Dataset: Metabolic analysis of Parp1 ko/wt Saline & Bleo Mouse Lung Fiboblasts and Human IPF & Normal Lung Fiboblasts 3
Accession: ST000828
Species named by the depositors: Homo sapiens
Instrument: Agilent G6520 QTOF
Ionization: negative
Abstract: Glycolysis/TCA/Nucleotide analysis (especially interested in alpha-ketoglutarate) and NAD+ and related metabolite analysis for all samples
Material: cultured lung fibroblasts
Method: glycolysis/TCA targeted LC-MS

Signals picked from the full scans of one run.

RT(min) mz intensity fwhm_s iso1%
13.89 299.000 7.7e2 19 -
13.91 246.981 1.9e3 15 -
13.91 693.445 8.2e2 16 42
13.92 198.891 1.5e3 59 -
13.92 469.096 8.3e2 9 -
13.92 180.924 7.2e2 10 -
13.94 200.886 1.0e3 10 -
13.94 94.980 8.6e2 20 -
13.94 755.475 8.4e2 24 -
13.94 193.050 8.0e2 18 -
13.97 172.957 2.1e3 62 -
13.97 241.216 1.3e3 173 -
13.97 299.006 7.9e2 26 -
13.97 669.448 7.7e2 42 57
13.99 423.094 7.5e2 14 -
14.01 111.017 2.4e3 14 -
14.04 171.137 8.1e2 41 -
14.04 327.887 7.4e2 6 -
14.06 448.924 1.1e3 4 -
14.06 968.004 1.0e3 8 -
14.06 703.417 7.7e2 10 -
14.06 329.885 7.5e2 9 -
14.07 276.008 9.8e2 9 -
14.09 269.928 1.8e3 18 -
14.09 271.926 1.5e3 18 -
14.09 446.929 1.5e3 13 -
14.09 251.963 1.3e3 15 -
14.09 134.895 1.3e3 43 -
14.09 247.947 1.0e3 16 -
14.09 451.086 9.1e2 8 -
14.11 390.968 1.1e3 14 -
14.11 259.977 1.1e3 17 -
14.11 318.017 8.8e2 15 -
14.12 388.971 3.4e3 14 -
14.12 565.971 1.8e3 13 -
14.12 543.988 1.6e3 13 -
14.12 194.003 1.6e3 19 -
14.12 284.267 1.1e3 36 -
14.12 742.971 8.1e2 12 -
14.14 685.016 1.4e3 7 28
